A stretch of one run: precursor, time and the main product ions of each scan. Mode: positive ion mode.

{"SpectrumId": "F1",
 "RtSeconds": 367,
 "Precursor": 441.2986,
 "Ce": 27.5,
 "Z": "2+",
 "m_z": [441.2985,315.1573,96.9634,334.7280,216.1234,482.3246,102.0919,123.1171,171.0056,220.9349,90.9773,391.7440,202.1079,119.0860],
 "rel_int": [1.000,0.098,0.044,0.029,0.025,0.025,0.021,0.018,0.016,0.014,0.013,0.013,0.012,0.012]}

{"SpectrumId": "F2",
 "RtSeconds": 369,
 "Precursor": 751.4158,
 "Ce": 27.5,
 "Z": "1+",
 "m_z": [677.3418,718.4177,649.3473,457.2321,96.9639,500.2507,678.3494,703.3926,676.3774,441.2364,675.3612,751.4121,637.2743,638.2814],
 "rel_int": [1.000,0.539,0.216,0.213,0.103,0.082,0.080,0.071,0.070,0.066,0.055,0.053,0.044,0.043]}

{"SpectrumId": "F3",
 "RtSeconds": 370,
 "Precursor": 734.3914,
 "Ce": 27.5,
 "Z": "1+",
 "m_z": [734.3905,96.9653,184.0736,89.0602,59.0500,96.9620,719.3745,692.3411,674.7946,541.7397,410.9035,408.1465,463.8901,71.0862],
 "rel_int": [1.000,0.254,0.225,0.188,0.182,0.143,0.119,0.112,0.105,0.099,0.095,0.088,0.086,0.085]}

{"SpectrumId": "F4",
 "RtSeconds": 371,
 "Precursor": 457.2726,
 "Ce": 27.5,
 "m_z": [372.1680,164.9208,96.9623,107.9674,96.9655,441.9594,171.1216,123.1174,328.2873,357.0269,111.0448,192.8062],
 "rel_int": [1.000,0.995,0.880,0.862,0.839,0.484,0.473,0.467,0.449,0.442,0.430,0.397]}

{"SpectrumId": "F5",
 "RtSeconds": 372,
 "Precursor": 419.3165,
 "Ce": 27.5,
 "m_z": [71.0864,85.1019,57.0708,149.0236,209.0811,191.0707,167.0342,164.9209,96.9635,123.1175,202.1155,201.1127,129.0550,202.1078],
 "rel_int": [1.000,0.498,0.483,0.458,0.127,0.087,0.056,0.046,0.045,0.038,0.037,0.033,0.031,0.030]}

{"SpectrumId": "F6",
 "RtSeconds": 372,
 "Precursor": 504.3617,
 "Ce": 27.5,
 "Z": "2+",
 "m_z": [347.1775,232.9081,102.0919,403.2403,300.8956,340.3221,407.2353,96.9633,463.2985,123.1172,202.1079,164.9210,291.1150,585.3758],
 "rel_int": [1.000,0.532,0.433,0.396,0.395,0.351,0.230,0.195,0.183,0.169,0.165,0.124,0.113,0.095]}

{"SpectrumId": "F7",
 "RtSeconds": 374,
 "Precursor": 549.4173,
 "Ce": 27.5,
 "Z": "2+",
 "m_z": [89.0603,133.0863,177.1126,95.0863,96.9637,97.1017,87.0448,85.1018,81.0706,149.1177,135.1173,123.1172,109.1017,83.0862],
 "rel_int": [1.000,0.864,0.354,0.213,0.193,0.148,0.147,0.140,0.128,0.125,0.112,0.112,0.112,0.104]}

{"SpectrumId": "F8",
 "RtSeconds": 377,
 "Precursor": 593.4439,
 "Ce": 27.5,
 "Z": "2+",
 "m_z": [89.0604,133.0863,177.1126,85.1018,96.9637,87.0448,83.0863,575.5345,149.1175,111.1175,109.1018,97.1018,372.1664,90.0636],
 "rel_int": [1.000,0.964,0.384,0.250,0.206,0.189,0.162,0.155,0.134,0.102,0.100,0.078,0.078,0.078]}

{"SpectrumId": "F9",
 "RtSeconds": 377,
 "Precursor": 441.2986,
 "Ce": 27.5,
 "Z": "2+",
 "m_z": [441.2986,315.1573,96.9631,334.7280,171.0056,216.1234,482.3261,102.0921,90.9773,123.1173,501.3548,284.6838,202.1079,380.3903],
 "rel_int": [1.000,0.104,0.026,0.024,0.023,0.023,0.022,0.017,0.016,0.016,0.016,0.011,0.009,0.009]}

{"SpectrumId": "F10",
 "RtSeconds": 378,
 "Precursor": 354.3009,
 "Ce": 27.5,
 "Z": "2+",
 "m_z": [258.1704,58.0660,311.2950,368.3528,123.1172,354.3006,103.0759,140.1436,397.3066,212.1649,102.0919,62.0609,81.0706,380.2801],
 "rel_int": [1.000,0.745,0.695,0.688,0.582,0.388,0.365,0.276,0.191,0.158,0.153,0.134,0.130,0.120]}

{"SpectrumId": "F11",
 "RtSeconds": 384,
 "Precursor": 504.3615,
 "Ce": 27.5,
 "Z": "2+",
 "m_z": [347.1774,232.9083,102.0919,300.8958,340.3214,403.2405,123.1173,407.2354,164.9210,202.1081,89.0604,585.3765,463.2976,133.0863],
 "rel_int": [1.000,0.898,0.708,0.686,0.596,0.464,0.328,0.300,0.297,0.226,0.203,0.183,0.177,0.162]}

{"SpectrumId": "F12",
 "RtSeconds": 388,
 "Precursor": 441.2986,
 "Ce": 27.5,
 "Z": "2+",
 "m_z": [441.2986,315.1571,65.9298,334.7278,102.0919,216.1235,482.3257,380.3898,96.9635,123.1172,501.3556,105.0340,171.0057,284.6841],
 "rel_int": [1.000,0.092,0.021,0.021,0.021,0.021,0.020,0.019,0.014,0.014,0.012,0.011,0.011,0.010]}

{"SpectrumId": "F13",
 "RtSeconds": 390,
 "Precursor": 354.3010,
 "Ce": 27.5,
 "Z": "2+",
 "m_z": [103.0760,258.1706,311.2951,368.3528,123.1173,65.8211,58.0660,354.3009,59.0501,397.3067,96.9645,140.1438,81.0706,87.0447],
 "rel_int": [1.000,0.549,0.367,0.346,0.326,0.321,0.311,0.206,0.168,0.152,0.120,0.119,0.108,0.103]}

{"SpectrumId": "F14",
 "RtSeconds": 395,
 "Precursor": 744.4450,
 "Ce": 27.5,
 "m_z": [259.1698,159.0767,257.1541,219.1018,96.9628,57.0707,184.0740,203.1072,141.0663,89.0603,163.0391,173.0967,307.1285,337.1437],
 "rel_int": [1.000,0.167,0.115,0.077,0.068,0.054,0.050,0.040,0.037,0.033,0.031,0.028,0.028,0.025]}

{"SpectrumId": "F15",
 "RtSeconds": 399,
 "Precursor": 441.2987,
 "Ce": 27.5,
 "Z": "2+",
 "m_z": [441.2986,315.1571,65.6238,380.3895,216.1237,96.9635,123.1173,334.7273,482.3268,102.0919,171.0056,90.9773,65.6218,585.3771],
 "rel_int": [1.000,0.088,0.041,0.029,0.025,0.023,0.023,0.022,0.020,0.018,0.013,0.013,0.012,0.011]}

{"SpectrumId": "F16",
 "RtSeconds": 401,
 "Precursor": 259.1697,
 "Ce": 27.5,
 "m_z": [129.0187,259.1700,203.1071,57.0708,185.0812,189.0761,129.0549],
 "rel_int": [1.000,0.160,0.072,0.060,0.044,0.042,0.026]}

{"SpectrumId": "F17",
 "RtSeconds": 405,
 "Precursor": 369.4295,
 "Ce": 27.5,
 "m_z": [369.4293,327.0786,164.9209,232.9084,96.9647,107.9673,80.9486,95.0862,109.1017,90.9772,328.0824,57.0707,96.9613,324.3265],
 "rel_int": [1.000,0.478,0.196,0.084,0.043,0.030,0.028,0.020,0.019,0.019,0.017,0.017,0.013,0.013]}

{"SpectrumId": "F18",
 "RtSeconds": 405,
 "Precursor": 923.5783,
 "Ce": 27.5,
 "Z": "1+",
 "m_z": [923.5769,867.5144,457.2316,514.2670,513.2577,866.5078,96.9637,441.2382,546.2574,226.9522,811.4511,328.0873,199.1153,306.2042],
 "rel_int": [1.000,0.443,0.288,0.065,0.061,0.047,0.043,0.043,0.028,0.017,0.016,0.015,0.015,0.014]}

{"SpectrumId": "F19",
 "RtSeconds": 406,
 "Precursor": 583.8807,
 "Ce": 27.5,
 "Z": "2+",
 "m_z": [226.9519,216.1235,102.0920,123.1173,243.9424,158.9644,583.8811,202.1078,164.9209,334.7280,84.0815,476.3184,90.9773,284.6843],
 "rel_int": [1.000,0.935,0.735,0.501,0.434,0.413,0.355,0.341,0.271,0.269,0.254,0.223,0.213,0.203]}

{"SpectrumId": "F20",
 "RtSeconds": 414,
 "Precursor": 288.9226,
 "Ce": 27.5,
 "m_z": [90.9773,220.9348],
 "rel_int": [1.000,0.107]}

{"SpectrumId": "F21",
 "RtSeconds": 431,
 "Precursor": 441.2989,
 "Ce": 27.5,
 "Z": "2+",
 "m_z": [441.2982,65.7149,315.1572,380.3897,334.7275,216.1233,123.1172,96.9653,220.9348,105.0341,90.9772,284.6837,89.0603,65.7130],
 "rel_int": [1.000,0.107,0.092,0.075,0.069,0.063,0.043,0.039,0.037,0.036,0.033,0.031,0.029,0.028]}

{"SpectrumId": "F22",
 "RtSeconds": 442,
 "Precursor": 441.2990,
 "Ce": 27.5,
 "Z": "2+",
 "m_z": [441.2983,66.1193,315.1570,334.7284,216.1236,380.3893,102.0918,284.6840,123.1174,119.0859,90.9773,83.0862,220.9351,485.2873],
 "rel_int": [1.000,0.097,0.090,0.078,0.064,0.058,0.053,0.045,0.038,0.037,0.035,0.032,0.029,0.028]}

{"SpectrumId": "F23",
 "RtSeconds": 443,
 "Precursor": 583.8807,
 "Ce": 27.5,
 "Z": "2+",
 "m_z": [226.9519,216.1236,102.0920,123.1172,243.9420,158.9645,476.3177,202.1078,334.7285,90.9773,583.8804,164.9207,84.0815,107.9674],
 "rel_int": [1.000,0.839,0.585,0.489,0.423,0.392,0.309,0.272,0.267,0.243,0.242,0.233,0.222,0.201]}

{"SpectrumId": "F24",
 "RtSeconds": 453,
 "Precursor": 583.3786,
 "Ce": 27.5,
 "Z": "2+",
 "m_z": [216.1235,102.0919,583.3792,538.3183,123.1172,476.3177,226.9521,202.1077,96.9646,375.7681,84.0815,868.5516,184.1704,334.7285],
 "rel_int": [1.000,0.768,0.735,0.597,0.591,0.536,0.499,0.430,0.333,0.264,0.263,0.257,0.254,0.252]}

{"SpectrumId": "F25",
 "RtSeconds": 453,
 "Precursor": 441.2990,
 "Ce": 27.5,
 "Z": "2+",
 "m_z": [441.2983,216.1236,315.1569,123.1174,66.3626,102.0919,334.7285,380.3893,83.0863,90.9772,96.9629,66.3647,202.1078,81.0706],
 "rel_int": [1.000,0.084,0.081,0.072,0.070,0.062,0.059,0.057,0.053,0.051,0.046,0.043,0.033,0.033]}

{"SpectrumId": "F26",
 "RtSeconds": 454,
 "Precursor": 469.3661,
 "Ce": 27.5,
 "m_z": [469.3660,329.1729,189.0163,171.0056,89.0603,96.9625,57.0708,133.0862,96.9659,231.0631,343.1322,128.9540,95.0862,71.0863],
 "rel_int": [1.000,0.676,0.167,0.144,0.087,0.044,0.033,0.033,0.027,0.025,0.025,0.025,0.023,0.023]}

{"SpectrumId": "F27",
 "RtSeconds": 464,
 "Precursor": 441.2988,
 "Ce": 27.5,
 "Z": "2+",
 "m_z": [441.2985,216.1236,315.1576,66.3643,334.7286,102.0919,66.3621,90.9773,482.3253,123.1174,95.0861,234.1779,220.9348,96.9656],
 "rel_int": [1.000,0.091,0.076,0.074,0.074,0.072,0.058,0.051,0.049,0.047,0.047,0.038,0.037,0.036]}

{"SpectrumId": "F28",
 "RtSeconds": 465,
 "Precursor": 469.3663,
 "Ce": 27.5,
 "m_z": [329.1729,189.0163,469.3665,171.0056,89.0604,231.0633,133.0863,343.1318,71.0863,370.2015,96.9653,96.9622],
 "rel_int": [1.000,0.494,0.263,0.218,0.068,0.043,0.034,0.029,0.024,0.022,0.022,0.022]}

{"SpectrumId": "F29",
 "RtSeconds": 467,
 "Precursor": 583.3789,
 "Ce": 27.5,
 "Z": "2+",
 "m_z": [216.1235,102.0919,583.3777,123.1172,476.3181,202.1082,226.9523,375.7678,334.7280,868.5522,105.0341,84.0815,96.9624,184.1700],
 "rel_int": [1.000,0.716,0.664,0.492,0.456,0.361,0.358,0.337,0.284,0.234,0.213,0.210,0.207,0.205]}

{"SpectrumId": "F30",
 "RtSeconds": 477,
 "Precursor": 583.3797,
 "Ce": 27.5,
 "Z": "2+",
 "m_z": [226.9519,216.1234,102.0919,123.1173,243.9420,202.1078,158.9644,375.7679,184.1705,164.9212,476.3167,84.0816,90.9773,325.7228],
 "rel_int": [1.000,0.965,0.639,0.552,0.505,0.450,0.382,0.274,0.255,0.253,0.253,0.247,0.232,0.211]}

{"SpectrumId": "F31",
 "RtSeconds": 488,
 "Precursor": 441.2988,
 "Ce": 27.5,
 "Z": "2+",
 "m_z": [441.2985,66.4779,216.1236,315.1571,123.1173,102.0918,334.7281,96.9649,83.0863,81.0706,95.0861,71.0863,380.3895,90.9773],
 "rel_int": [1.000,0.112,0.072,0.069,0.052,0.051,0.050,0.041,0.038,0.038,0.034,0.034,0.033,0.033]}

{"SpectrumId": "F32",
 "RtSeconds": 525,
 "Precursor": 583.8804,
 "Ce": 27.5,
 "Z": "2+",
 "m_z": [226.9519,216.1235,102.0920,158.9644,243.9420,202.1080,123.1173,164.9211,84.0815,583.8795,90.9773,334.7283,476.8198,375.7674],
 "rel_int": [1.000,0.983,0.675,0.463,0.382,0.354,0.341,0.203,0.202,0.185,0.176,0.176,0.170,0.167]}

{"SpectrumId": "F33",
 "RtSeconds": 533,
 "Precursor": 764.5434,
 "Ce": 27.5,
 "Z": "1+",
 "m_z": [195.0034,184.0738,570.5483,176.9927,592.5297,96.9639,109.1016,95.0861,71.0863],
 "rel_int": [1.000,0.110,0.105,0.034,0.032,0.030,0.024,0.023,0.022]}

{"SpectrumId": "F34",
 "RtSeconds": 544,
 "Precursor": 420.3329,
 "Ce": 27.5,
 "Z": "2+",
 "m_z": [195.1231,80.9485,135.1172,216.9232,90.9773,158.9644,66.3612,89.0603,191.1796,95.0861,71.0863,226.9521,133.0862,151.0968],
 "rel_int": [1.000,0.782,0.748,0.697,0.656,0.582,0.441,0.428,0.347,0.330,0.328,0.295,0.286,0.286]}

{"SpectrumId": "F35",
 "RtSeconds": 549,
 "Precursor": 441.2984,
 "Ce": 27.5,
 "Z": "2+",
 "m_z": [441.2986,315.1575,66.3612,66.3589,90.9773,216.1240,83.0862,96.9649,95.0862,119.0862,123.1174,66.3686,234.1780,189.1126],
 "rel_int": [1.000,0.143,0.088,0.071,0.068,0.063,0.057,0.056,0.053,0.042,0.037,0.032,0.030,0.030]}

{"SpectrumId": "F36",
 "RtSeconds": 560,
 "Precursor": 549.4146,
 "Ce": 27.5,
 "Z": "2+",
 "m_z": [549.4139,355.2849,377.2668,383.3162,405.2983,155.1433,127.1122,95.0862,81.0706,85.1019,173.1539,89.0604,133.0863,137.1329],
 "rel_int": [1.000,0.526,0.352,0.271,0.150,0.118,0.072,0.060,0.048,0.039,0.037,0.035,0.032,0.028]}

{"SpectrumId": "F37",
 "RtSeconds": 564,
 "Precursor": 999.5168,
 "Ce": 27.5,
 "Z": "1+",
 "m_z": [286.9909,931.5300,305.0014,308.9725,485.2055,268.9803,96.9637,465.2360,328.0180],
 "rel_int": [1.000,0.395,0.053,0.051,0.038,0.026,0.025,0.023,0.021]}

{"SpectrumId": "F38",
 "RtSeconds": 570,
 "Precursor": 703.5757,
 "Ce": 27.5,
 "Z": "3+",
 "m_z": [184.0738],
 "rel_int": [1.000]}

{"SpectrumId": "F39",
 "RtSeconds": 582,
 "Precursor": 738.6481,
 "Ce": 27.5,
 "m_z": [184.0737,86.0971,125.0002],
 "rel_int": [1.000,0.054,0.020]}

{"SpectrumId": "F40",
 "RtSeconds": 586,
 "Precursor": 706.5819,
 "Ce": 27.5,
 "m_z": [184.0737,86.0971],
 "rel_int": [1.000,0.053]}

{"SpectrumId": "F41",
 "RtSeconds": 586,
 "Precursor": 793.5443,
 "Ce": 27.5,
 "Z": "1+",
 "m_z": [542.4921,666.4845,184.0738,86.0971,146.9821,725.5581,185.0771,502.4987,520.5104,74.0539],
 "rel_int": [1.000,0.537,0.501,0.292,0.227,0.101,0.065,0.027,0.026,0.025]}

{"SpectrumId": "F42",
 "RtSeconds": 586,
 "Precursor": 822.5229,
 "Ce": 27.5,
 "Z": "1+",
 "m_z": [146.9821,571.4710,86.0971,549.4890,695.4633,754.5372,184.0737,95.0862,162.9561,207.0399,81.0706,97.1017,83.0862,71.0864],
 "rel_int": [1.000,0.669,0.402,0.362,0.315,0.210,0.065,0.049,0.047,0.042,0.037,0.034,0.033,0.033]}

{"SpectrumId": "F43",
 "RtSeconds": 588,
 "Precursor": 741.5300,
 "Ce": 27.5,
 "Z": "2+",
 "m_z": [184.0737,185.0771,162.9560,682.4583,186.0779,146.9821,558.4644,125.0002,741.5259],
 "rel_int": [1.000,0.171,0.168,0.114,0.056,0.033,0.029,0.023,0.022]}

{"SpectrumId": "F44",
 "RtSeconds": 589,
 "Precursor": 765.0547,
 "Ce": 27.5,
 "m_z": [184.0738,86.0972,542.4921,146.9821,621.4866,666.4843,623.5053,210.0702,95.0862,81.0706,313.2744,57.0708,67.0551,83.0863],
 "rel_int": [1.000,0.232,0.211,0.206,0.146,0.101,0.049,0.047,0.045,0.043,0.042,0.036,0.034,0.033]}

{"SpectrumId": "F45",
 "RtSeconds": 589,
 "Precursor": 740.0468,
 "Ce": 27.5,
 "m_z": [184.0737,185.0771,86.0971,125.0002],
 "rel_int": [1.000,0.124,0.064,0.022]}

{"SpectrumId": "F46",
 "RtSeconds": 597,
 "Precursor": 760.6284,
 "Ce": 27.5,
 "m_z": [184.0738,185.0772,186.0780,86.0971,577.5640],
 "rel_int": [1.000,0.241,0.091,0.073,0.048]}

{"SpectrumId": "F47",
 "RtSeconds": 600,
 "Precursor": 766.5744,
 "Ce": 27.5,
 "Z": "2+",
 "m_z": [184.0738,625.5203,339.2900,146.9821,203.1800,121.1017,109.1018,265.2531,119.0860],
 "rel_int": [1.000,0.214,0.200,0.033,0.031,0.024,0.023,0.023,0.021]}

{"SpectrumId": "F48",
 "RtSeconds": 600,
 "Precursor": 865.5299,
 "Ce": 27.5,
 "m_z": [146.9821,597.4867,721.4796,86.0971,575.5047,780.5531,624.5061,207.0397,465.2397,162.9560,95.0862,81.0706,109.1018,71.0737],
 "rel_int": [1.000,0.894,0.370,0.357,0.284,0.259,0.054,0.050,0.041,0.040,0.039,0.029,0.025,0.024]}

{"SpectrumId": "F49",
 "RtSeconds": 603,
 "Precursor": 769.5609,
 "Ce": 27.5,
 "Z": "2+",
 "m_z": [184.0739,146.9821,597.4866,185.0773,721.4799,598.4905,575.5049,780.5528,162.9561,586.4987,125.0003,781.5561,722.4838],
 "rel_int": [1.000,0.142,0.107,0.058,0.054,0.053,0.039,0.039,0.034,0.032,0.027,0.023,0.023]}

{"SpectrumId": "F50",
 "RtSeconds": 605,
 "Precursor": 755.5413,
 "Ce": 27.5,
 "m_z": [146.9821,184.0738,572.4744,86.0971,550.4926,696.4677,571.4705,207.0397,185.0773,549.4900,95.0862,87.1005,147.9854,83.0861],
 "rel_int": [1.000,0.702,0.366,0.298,0.192,0.092,0.072,0.062,0.054,0.037,0.037,0.037,0.034,0.033]}

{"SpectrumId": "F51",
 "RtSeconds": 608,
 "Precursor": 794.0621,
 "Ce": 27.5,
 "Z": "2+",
 "m_z": [184.0738,146.9821,542.4919,623.5021,666.4843,597.4860,667.4877,543.4951,624.5052,598.4899,185.0774,726.5599,747.4929,721.4785],
 "rel_int": [1.000,0.691,0.324,0.254,0.246,0.225,0.185,0.164,0.136,0.127,0.099,0.093,0.089,0.088]}

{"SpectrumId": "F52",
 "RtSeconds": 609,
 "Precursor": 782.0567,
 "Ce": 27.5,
 "m_z": [184.0737,146.9820,86.0971,598.4899,576.5080,599.4932,597.4865,147.9853,207.0396,722.4822,95.0861,81.0706,87.1004,57.0708],
 "rel_int": [1.000,0.713,0.289,0.249,0.113,0.048,0.041,0.040,0.040,0.040,0.040,0.036,0.032,0.024]}

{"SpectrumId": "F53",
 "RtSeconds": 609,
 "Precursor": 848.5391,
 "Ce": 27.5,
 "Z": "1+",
 "m_z": [146.9821,597.4866,86.0971,721.4791,575.5045,780.5527,465.2385,207.0397,95.0862,81.0706,71.0738,109.1017],
 "rel_int": [1.000,0.912,0.352,0.331,0.292,0.204,0.048,0.043,0.038,0.034,0.027,0.023]}

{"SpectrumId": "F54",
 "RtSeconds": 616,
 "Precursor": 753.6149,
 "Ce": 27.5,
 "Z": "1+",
 "m_z": [184.0737,86.0971],
 "rel_int": [1.000,0.052]}

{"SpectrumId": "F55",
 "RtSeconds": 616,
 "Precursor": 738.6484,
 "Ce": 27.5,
 "m_z": [184.0738,86.0971,164.0086,120.9665,597.4857,575.5042],
 "rel_int": [1.000,0.053,0.037,0.028,0.020,0.020]}

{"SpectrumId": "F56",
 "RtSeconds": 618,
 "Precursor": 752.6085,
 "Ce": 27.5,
 "m_z": [184.0738,86.0971],
 "rel_int": [1.000,0.052]}

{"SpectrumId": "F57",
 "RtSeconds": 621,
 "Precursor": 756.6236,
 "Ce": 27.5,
 "m_z": [184.0738,185.0772,186.0780,86.0971,187.0814],
 "rel_int": [1.000,0.296,0.215,0.070,0.028]}

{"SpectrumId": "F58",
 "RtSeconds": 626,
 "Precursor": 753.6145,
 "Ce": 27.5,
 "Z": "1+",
 "m_z": [184.0737,86.0971],
 "rel_int": [1.000,0.054]}

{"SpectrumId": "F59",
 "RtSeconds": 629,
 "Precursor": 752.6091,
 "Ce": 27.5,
 "m_z": [184.0738,86.0971],
 "rel_int": [1.000,0.051]}

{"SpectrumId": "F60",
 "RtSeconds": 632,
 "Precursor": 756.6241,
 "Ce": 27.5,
 "m_z": [184.0738,185.0772,186.0780,86.0971,187.0814],
 "rel_int": [1.000,0.281,0.188,0.058,0.020]}

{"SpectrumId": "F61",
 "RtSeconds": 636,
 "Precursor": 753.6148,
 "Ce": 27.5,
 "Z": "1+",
 "m_z": [184.0737,86.0971],
 "rel_int": [1.000,0.053]}

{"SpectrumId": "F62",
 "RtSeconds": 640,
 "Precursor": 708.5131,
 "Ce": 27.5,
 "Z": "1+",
 "m_z": [495.2673,551.3300,607.3925,439.2043,611.3873,555.3248,663.4551,55.0295,667.4504,184.0738],
 "rel_int": [1.000,0.731,0.317,0.175,0.110,0.098,0.062,0.058,0.051,0.041]}

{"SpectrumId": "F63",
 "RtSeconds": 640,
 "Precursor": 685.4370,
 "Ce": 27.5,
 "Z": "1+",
 "m_z": [685.4373,135.1171],
 "rel_int": [1.000,0.006]}

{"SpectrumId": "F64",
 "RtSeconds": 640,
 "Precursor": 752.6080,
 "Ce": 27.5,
 "m_z": [184.0738,86.0971,90.0920,95.0861,81.0706],
 "rel_int": [1.000,0.053,0.042,0.021,0.021]}

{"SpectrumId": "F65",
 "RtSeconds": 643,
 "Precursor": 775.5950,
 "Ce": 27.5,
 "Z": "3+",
 "m_z": [592.5305,716.5228,775.5968,570.5485,184.0738,355.0706,356.0713,359.0289,185.0772,474.2983,299.0622,186.0782,285.0105,360.0295],
 "rel_int": [1.000,0.553,0.405,0.364,0.170,0.102,0.086,0.053,0.052,0.043,0.040,0.036,0.032,0.031]}

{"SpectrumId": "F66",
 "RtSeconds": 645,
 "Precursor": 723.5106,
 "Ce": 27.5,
 "m_z": [60.0817,60.0565,496.2702,552.3339,59.0613,495.2665,65.8861,608.3950,184.0739,551.3295,61.0850,96.9649,440.2074,556.3264],
 "rel_int": [1.000,0.812,0.401,0.383,0.369,0.189,0.162,0.159,0.123,0.109,0.080,0.060,0.055,0.052]}

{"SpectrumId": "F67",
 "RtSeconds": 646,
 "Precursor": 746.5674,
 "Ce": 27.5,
 "m_z": [184.0738,164.0087,120.9666,605.4919,703.4687,463.2231,279.2689,86.0971,81.0706,95.0862,145.9981,67.0551,97.0654,121.1016],
 "rel_int": [1.000,0.230,0.219,0.148,0.127,0.086,0.072,0.052,0.043,0.042,0.040,0.033,0.032,0.028]}

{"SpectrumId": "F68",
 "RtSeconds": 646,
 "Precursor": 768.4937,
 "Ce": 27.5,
 "m_z": [184.0737,86.0971,768.4926],
 "rel_int": [1.000,0.060,0.034]}

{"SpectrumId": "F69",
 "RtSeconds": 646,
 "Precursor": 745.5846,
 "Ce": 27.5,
 "m_z": [184.0738,185.0772,186.0780,86.0971,187.0815,125.0003],
 "rel_int": [1.000,0.306,0.196,0.061,0.024,0.022]}

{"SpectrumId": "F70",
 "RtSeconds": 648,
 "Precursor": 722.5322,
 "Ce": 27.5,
 "m_z": [60.0817,60.0565,495.2670,59.0613,551.3295,184.0738,607.3926,555.3239,439.2045,611.3879,185.0773,663.4522,120.9666,186.0784],
 "rel_int": [1.000,0.787,0.649,0.624,0.490,0.267,0.213,0.103,0.094,0.085,0.066,0.034,0.034,0.033]}

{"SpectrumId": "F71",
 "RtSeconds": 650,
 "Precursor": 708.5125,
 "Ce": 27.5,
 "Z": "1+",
 "m_z": [495.2673,551.3299,607.3924,439.2042,663.4553,55.0295,555.3246,611.3872,667.4504,57.0708],
 "rel_int": [1.000,0.739,0.326,0.167,0.064,0.057,0.055,0.055,0.028,0.021]}

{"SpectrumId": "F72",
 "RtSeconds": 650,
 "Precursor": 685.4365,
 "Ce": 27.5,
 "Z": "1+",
 "m_z": [685.4374,685.5600,685.3152,685.3395],
 "rel_int": [1.000,0.007,0.007,0.005]}

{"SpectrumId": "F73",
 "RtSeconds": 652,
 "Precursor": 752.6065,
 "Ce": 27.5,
 "m_z": [184.0738,90.0920,86.0971,72.0816,89.1080,67.0551,95.0861,73.0656,81.0706],
 "rel_int": [1.000,0.481,0.049,0.035,0.034,0.030,0.028,0.025,0.023]}

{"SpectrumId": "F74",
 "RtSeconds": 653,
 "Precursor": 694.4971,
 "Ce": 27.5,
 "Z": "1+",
 "m_z": [495.2672,551.3300,607.3925,439.2045,611.3876,555.3250,663.4550,55.0295,667.4494,184.0737],
 "rel_int": [1.000,0.735,0.321,0.150,0.108,0.092,0.063,0.058,0.053,0.036]}

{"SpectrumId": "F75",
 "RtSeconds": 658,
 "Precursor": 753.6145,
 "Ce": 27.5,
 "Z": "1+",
 "m_z": [184.0738,86.0971],
 "rel_int": [1.000,0.048]}

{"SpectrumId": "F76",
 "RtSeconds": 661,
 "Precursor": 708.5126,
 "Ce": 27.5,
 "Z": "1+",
 "m_z": [495.2672,551.3300,607.3924,439.2043,611.3872,555.3247,663.4550,55.0295,667.4501,57.0708,184.0737],
 "rel_int": [1.000,0.750,0.326,0.161,0.102,0.099,0.062,0.058,0.056,0.022,0.022]}

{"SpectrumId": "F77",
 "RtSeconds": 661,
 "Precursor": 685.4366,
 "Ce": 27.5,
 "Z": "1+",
 "m_z": [685.4373,135.1173],
 "rel_int": [1.000,0.006]}

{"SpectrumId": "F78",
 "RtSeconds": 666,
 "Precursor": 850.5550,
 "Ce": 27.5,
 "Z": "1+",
 "m_z": [146.9821,599.5023,577.5204,86.0972,723.4948,782.5688,207.0398,95.0862,467.2542,83.0863,109.1017,71.0738,81.0707,265.2532],
 "rel_int": [1.000,0.715,0.324,0.316,0.310,0.199,0.045,0.041,0.039,0.028,0.028,0.027,0.025,0.022]}

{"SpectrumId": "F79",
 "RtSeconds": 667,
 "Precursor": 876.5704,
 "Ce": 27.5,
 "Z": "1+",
 "m_z": [146.9821,625.5180,86.0971,749.5106,603.5359,808.5842,577.5197,96.9630,265.2537,467.2541,95.0862,81.0706,83.0863,207.0402],
 "rel_int": [1.000,0.769,0.288,0.279,0.271,0.169,0.057,0.056,0.050,0.046,0.043,0.040,0.039,0.035]}

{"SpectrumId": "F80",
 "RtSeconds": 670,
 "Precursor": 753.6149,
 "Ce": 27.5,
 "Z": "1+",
 "m_z": [184.0738,86.0971],
 "rel_int": [1.000,0.055]}

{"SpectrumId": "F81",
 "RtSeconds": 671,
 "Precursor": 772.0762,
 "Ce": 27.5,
 "m_z": [184.0738,185.0772,86.0971,146.9821,599.5024,125.0003],
 "rel_int": [1.000,0.096,0.083,0.072,0.021,0.021]}

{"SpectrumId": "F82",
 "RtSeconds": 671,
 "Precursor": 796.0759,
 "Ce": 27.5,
 "m_z": [184.0738,146.9821,86.0972,185.0772,625.5177,599.5021,104.1075],
 "rel_int": [1.000,0.222,0.145,0.071,0.036,0.033,0.021]}

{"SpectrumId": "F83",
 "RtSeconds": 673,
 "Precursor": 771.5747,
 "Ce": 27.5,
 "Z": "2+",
 "m_z": [184.0738,185.0772,146.9821,599.5020,125.0003],
 "rel_int": [1.000,0.120,0.041,0.029,0.024]}

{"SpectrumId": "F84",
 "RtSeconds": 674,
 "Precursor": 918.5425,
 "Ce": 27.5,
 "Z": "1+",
 "m_z": [146.9821,599.5023,723.4948,86.0971,782.5688,577.5204,650.5216,207.0399,96.9634,467.2540,95.0862,782.5074,774.5137,71.0738],
 "rel_int": [1.000,0.705,0.349,0.316,0.306,0.294,0.104,0.050,0.040,0.038,0.032,0.031,0.027,0.026]}

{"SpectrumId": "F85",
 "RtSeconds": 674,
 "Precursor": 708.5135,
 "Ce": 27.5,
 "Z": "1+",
 "m_z": [495.2670,551.3298,607.3925,439.2037,184.0738,555.3243,611.3877,663.4554,667.4477,185.0773,55.0297,57.0708,96.9649],
 "rel_int": [1.000,0.747,0.328,0.146,0.144,0.111,0.095,0.073,0.050,0.045,0.043,0.035,0.030]}

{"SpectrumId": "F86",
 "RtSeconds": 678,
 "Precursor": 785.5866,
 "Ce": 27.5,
 "m_z": [184.0738,146.9821,185.0772,86.0971,602.5125,148.9863,580.5299,87.1005],
 "rel_int": [1.000,0.135,0.129,0.097,0.040,0.028,0.023,0.021]}

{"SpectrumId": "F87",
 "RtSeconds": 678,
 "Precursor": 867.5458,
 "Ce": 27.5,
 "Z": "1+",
 "m_z": [146.9821,599.5024,86.0972,723.4943,782.5684,577.5203,207.0399,162.9561,626.5187,71.0738,81.0707,83.0862,95.0861,71.0863],
 "rel_int": [1.000,0.655,0.337,0.327,0.267,0.248,0.041,0.040,0.039,0.035,0.035,0.034,0.032,0.031]}

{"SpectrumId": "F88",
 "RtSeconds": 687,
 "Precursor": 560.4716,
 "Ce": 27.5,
 "m_z": [288.9222,220.9350,96.9627,269.2482,357.1479,542.4936,255.2327,143.0165,57.0708,283.7413,89.0603,120.0478,69.0707,109.1019],
 "rel_int": [1.000,0.884,0.823,0.708,0.518,0.455,0.397,0.392,0.381,0.355,0.347,0.327,0.327,0.325]}

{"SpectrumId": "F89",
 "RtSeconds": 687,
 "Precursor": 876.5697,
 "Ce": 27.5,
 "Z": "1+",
 "m_z": [146.9821,625.5180,86.0972,749.5105,603.5359,808.5842,207.0397,95.0861,465.2386,81.0707,577.5204,83.0863,109.1017,71.0864],
 "rel_int": [1.000,0.820,0.325,0.300,0.267,0.165,0.043,0.040,0.035,0.033,0.030,0.026,0.025,0.022]}

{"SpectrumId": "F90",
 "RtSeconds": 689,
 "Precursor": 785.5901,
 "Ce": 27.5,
 "m_z": [184.0739,185.0772,146.9821,86.0971,65.9244],
 "rel_int": [1.000,0.120,0.078,0.076,0.021]}

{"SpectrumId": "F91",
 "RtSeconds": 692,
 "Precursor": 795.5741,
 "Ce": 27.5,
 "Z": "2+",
 "m_z": [184.0738,654.5551,146.9821,625.5179,599.5027,185.0772,723.4949,749.5104,808.5829,782.5688,577.5205,603.5361,125.0002,626.5208],
 "rel_int": [1.000,0.266,0.212,0.135,0.118,0.112,0.059,0.059,0.050,0.049,0.045,0.035,0.029,0.027]}

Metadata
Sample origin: Homo sapiens
MS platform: Thermo Q Exactive Orbitrap
Preparation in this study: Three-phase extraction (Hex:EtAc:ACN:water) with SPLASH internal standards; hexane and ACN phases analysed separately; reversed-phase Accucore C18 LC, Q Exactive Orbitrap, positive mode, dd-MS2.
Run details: extract: acetonitrile phase (polar lipids); material: adipose tissue; clinical group: healthy; extraction phase: ACN; sample source: Abdominal WAT
Dataset: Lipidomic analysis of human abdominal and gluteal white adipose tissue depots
